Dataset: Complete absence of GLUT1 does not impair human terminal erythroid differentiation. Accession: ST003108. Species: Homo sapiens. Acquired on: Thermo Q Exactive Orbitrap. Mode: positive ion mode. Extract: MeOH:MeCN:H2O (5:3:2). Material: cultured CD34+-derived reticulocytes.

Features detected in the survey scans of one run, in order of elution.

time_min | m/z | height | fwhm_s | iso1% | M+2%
3.14 | 798.626 | 6.9e3 | 6 | - | -
3.14 | 161.132 | 6.8e3 | 4 | - | -
3.15 | 140.068 | 8.4e4 | 9 | - | -
3.15 | 586.516 | 6.4e4 | 5 | 42 | 9
3.15 | 809.666 | 3.0e4 | 7 | 66 | -
3.15 | 907.771 | 2.2e4 | 8 | - | -
3.15 | 601.486 | 1.7e4 | 7 | 62 | -
3.15 | 646.612 | 1.4e4 | 19 | 59 | -
3.15 | 615.496 | 1.3e4 | 6 | - | -
3.15 | 824.577 | 1.1e4 | 9 | - | -
3.15 | 797.547 | 1.1e4 | 8 | - | -
3.15 | 795.532 | 1.1e4 | 8 | - | -
3.15 | 640.563 | 1.1e4 | 7 | - | -
3.15 | 852.534 | 9.6e3 | 4 | - | -
3.15 | 762.600 | 7.7e3 | 7 | - | -
3.15 | 424.363 | 7.1e3 | 19 | - | -
3.15 | 841.575 | 6.9e3 | 8 | - | -
3.15 | 535.412 | 6.2e3 | 4 | - | -
3.15 | 295.090 | 5.7e3 | 5 | - | -
3.16 | 457.329 | 1.2e4 | 3 | - | -
3.16 | 564.534 | 1.0e4 | 7 | - | -
3.16 | 798.562 | 9.5e3 | 6 | - | -
3.16 | 789.557 | 7.1e3 | 5 | - | -
3.16 | 813.618 | 6.7e3 | 7 | - | -
3.16 | 452.394 | 6.3e3 | 7 | - | -
3.16 | 148.097 | 5.5e3 | 7 | - | -
3.16 | 193.159 | 5.4e3 | 5 | - | -
3.17 | 298.310 | 4.1e4 | 3 | - | -
3.18 | 381.297 | 1.7e5 | 2 | 20 | -
3.18 | 486.113 | 4.9e3 | 4 | - | -
3.18 | 555.176 | 4.8e3 | 7 | - | -
3.19 | 256.263 | 7.0e4 | 2 | - | -
3.19 | 717.635 | 7.6e3 | 16 | - | -
3.19 | 369.298 | 6.1e3 | 11 | - | -
3.19 | 373.097 | 5.9e3 | 5 | - | -
3.19 | 422.383 | 5.9e3 | 3 | - | -
3.19 | 311.255 | 5.6e3 | 5 | - | -
3.20 | 408.368 | 7.6e3 | 26 | - | -
3.20 | 89.507 | 2.3e4 | 9 | - | -
3.20 | 385.346 | 1.5e4 | 3 | - | -
3.20 | 702.212 | 6.4e3 | 7 | - | -
3.21 | 185.115 | 1.3e4 | 36 | - | -
3.21 | 257.168 | 7.2e3 | 8 | - | -
3.21 | 193.131 | 6.7e3 | 7 | - | -
3.21 | 131.930 | 6.4e3 | 4 | - | -
3.21 | 274.274 | 6.3e3 | 11 | - | -
3.21 | 159.969 | 5.8e3 | 4 | - | -
3.21 | 726.532 | 5.5e3 | 5 | - | -
3.21 | 461.371 | 5.5e3 | 7 | - | -
3.21 | 332.331 | 5.0e3 | 4 | - | -
3.21 | 223.180 | 4.7e3 | 3 | - | -
3.22 | 955.589 | 1.4e4 | 3 | 58 | -
3.23 | 582.207 | 6.4e3 | 7 | - | -
3.23 | 473.344 | 5.6e3 | 8 | - | -
3.23 | 158.081 | 5.0e3 | 6 | - | -
3.23 | 240.232 | 4.7e3 | 5 | - | -
3.24 | 504.306 | 9.5e3 | 14 | - | -
3.24 | 784.486 | 8.9e3 | 26 | - | -
3.24 | 257.136 | 8.8e3 | 35 | - | -
3.24 | 610.183 | 6.1e3 | 10 | - | -
3.24 | 437.345 | 6.0e3 | 10 | - | -
3.24 | 421.378 | 5.7e3 | 7 | - | -
3.24 | 281.165 | 5.3e3 | 5 | - | -
3.25 | 168.113 | 6.1e3 | 4 | - | -
3.25 | 811.502 | 5.4e3 | 3 | - | -
3.26 | 284.294 | 7.3e4 | 5 | 22 | -
3.26 | 90.508 | 6.5e3 | 5 | - | -
3.26 | 439.318 | 5.8e4 | 3 | 29 | -
3.26 | 399.325 | 2.7e4 | 2 | - | -
3.26 | 864.508 | 7.5e3 | 16 | - | -
3.27 | 482.324 | 2.2e4 | 12 | - | -
3.27 | 760.486 | 6.2e3 | 9 | - | -
3.27 | 243.135 | 5.3e3 | 6 | - | -
3.28 | 310.310 | 1.1e5 | 3 | 22 | -
3.28 | 218.103 | 8.4e3 | 7 | - | -
3.29 | 82.053 | 2.0e5 | 3 | - | -
3.29 | 98.072 | 1.2e5 | 6 | - | -
3.29 | 97.077 | 1.0e5 | 16 | - | -
3.29 | 95.061 | 8.6e4 | 6 | - | -
3.29 | 96.056 | 7.1e4 | 3 | - | -
3.29 | 112.051 | 6.3e4 | 3 | - | -
3.29 | 68.050 | 4.9e4 | 16 | - | -
3.29 | 71.061 | 4.6e4 | 16 | - | -
3.29 | 96.069 | 3.7e4 | 9 | - | -
3.29 | 76.040 | 3.2e4 | 3 | - | -
3.29 | 84.056 | 3.2e4 | 4 | - | -
3.29 | 84.064 | 3.2e4 | 28 | - | -
3.29 | 115.051 | 2.9e4 | 6 | - | -
3.29 | 75.056 | 2.5e4 | 3 | - | -
3.29 | 776.231 | 2.3e4 | 4 | 70 | 52
3.29 | 139.074 | 2.2e4 | 4 | - | -
3.29 | 112.064 | 2.2e4 | 4 | - | -
3.29 | 141.085 | 2.1e4 | 18 | - | -
3.29 | 117.066 | 2.1e4 | 17 | - | -
3.29 | 126.066 | 1.8e4 | 17 | - | -
3.29 | 371.162 | 1.8e4 | 16 | - | -
3.29 | 167.093 | 1.7e4 | 3 | - | -
3.29 | 84.081 | 1.6e4 | 32 | - | -
3.29 | 79.030 | 1.6e4 | 4 | - | -
3.29 | 114.075 | 1.6e4 | 10 | - | -
